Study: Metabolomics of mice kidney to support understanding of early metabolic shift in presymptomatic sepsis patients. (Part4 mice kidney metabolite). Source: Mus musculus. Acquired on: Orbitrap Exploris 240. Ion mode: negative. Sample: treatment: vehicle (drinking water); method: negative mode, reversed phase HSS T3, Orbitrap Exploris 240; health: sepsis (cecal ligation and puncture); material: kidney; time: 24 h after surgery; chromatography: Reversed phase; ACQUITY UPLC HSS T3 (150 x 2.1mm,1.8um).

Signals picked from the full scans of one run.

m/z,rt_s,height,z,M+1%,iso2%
418.220,374,1.9e5,-,-,-
500.199,374,1.5e5,-,-,-
443.176,374,1.3e5,-,-,-
372.133,374,9.7e4,-,-,-
365.158,374,9.5e4,-,-,-
450.149,374,9.0e4,-,-,-
557.294,374,8.8e4,-,-,-
459.246,374,8.3e4,-,-,-
322.118,375,4.8e5,-,-,-
400.134,375,4.1e5,-,-,-
288.157,375,3.9e5,-,-,-
402.150,375,3.1e5,-,-,-
416.165,375,3.0e5,-,-,-
671.411,375,2.3e5,1,38,-
254.115,375,2.3e5,-,-,-
564.307,375,2.1e5,-,-,-
373.209,375,2.0e5,-,-,-
324.114,375,1.5e5,-,-,-
358.117,375,1.3e5,-,-,-
436.134,375,1.1e5,-,-,-
258.146,375,1.1e5,-,-,-
349.136,375,1.1e5,-,-,-
374.157,375,1.1e5,-,-,-
827.499,375,9.4e4,-,-,-
286.141,375,9.1e4,-,-,-
242.997,375,8.2e4,-,-,-
322.141,375,5.2e5,1,16,-
406.050,375,4.0e5,1,20,-
312.193,375,3.5e5,-,-,-
375.121,375,3.3e5,-,-,-
389.147,375,2.7e5,-,-,-
444.195,375,2.2e5,1,16,-
366.180,375,2.2e5,-,-,-
396.021,375,2.0e5,-,-,-
275.104,375,1.9e5,-,-,-
446.176,375,1.6e5,-,-,-
316.152,375,1.6e5,-,-,-
341.183,375,1.5e5,-,-,-
382.175,375,1.5e5,-,-,-
460.191,375,1.5e5,-,-,-
592.340,375,1.5e5,-,-,-
315.096,375,1.2e5,-,-,-
407.107,375,1.2e5,-,-,-
392.031,375,1.1e5,-,-,-
600.300,375,1.1e5,-,-,-
472.242,375,1.1e5,-,-,-
535.278,375,9.5e4,-,-,-
791.958,375,9.3e4,-,-,-
417.199,375,9.3e4,-,-,-
284.125,375,9.3e4,-,-,-
487.202,375,8.9e4,-,-,-
368.160,375,8.1e4,-,-,-
385.993,375,7.6e4,-,-,-
361.053,375,7.4e4,-,-,-
272.162,376,4.7e5,1,11,-
332.183,376,3.3e5,-,-,-
605.257,376,2.8e5,1,31,-
425.181,376,2.8e5,1,39,26
785.417,376,2.5e5,1,40,-
503.197,376,2.1e5,-,-,-
308.138,376,1.9e5,-,-,-
273.008,376,1.5e5,-,-,-
528.280,376,1.4e5,-,-,-
389.204,376,1.4e5,-,-,-
538.300,376,1.4e5,-,-,-
577.310,376,1.1e5,-,-,-
347.033,376,1.1e5,-,-,-
452.202,376,1.1e5,-,-,-
713.350,376,9.5e4,-,-,-
458.227,376,9.0e4,-,-,-
458.262,376,8.7e4,-,-,-
759.890,377,5.1e5,2,83,-
429.235,377,3.2e5,-,-,-
352.151,377,1.3e5,-,-,-
458.298,377,1.1e5,-,-,-
515.283,377,9.2e4,-,-,-
471.208,377,4.7e5,-,-,-
393.191,377,4.6e5,1,24,-
632.328,377,3.6e5,2,70,-
599.228,377,3.5e5,-,-,-
500.309,377,3.1e5,-,-,-
486.257,377,2.0e5,-,-,-
544.219,377,1.9e5,-,-,-
622.235,377,1.9e5,-,-,-
350.136,377,1.4e5,-,-,-
420.210,377,1.4e5,-,-,-
601.223,377,1.3e5,-,-,-
432.142,377,1.2e5,-,-,-
727.369,377,1.2e5,2,87,-
164.072,377,1.2e5,-,-,-
448.257,377,1.1e5,-,-,-
715.875,377,1.0e5,-,-,-
318.149,377,9.4e4,-,-,-
494.274,377,9.1e4,-,-,-
709.426,377,8.7e4,-,-,-
625.368,377,8.3e4,-,-,-
252.088,377,8.3e4,-,-,-
301.081,377,8.0e4,-,-,-
722.912,378,3.6e5,2,81,-
358.198,378,3.4e5,-,-,-
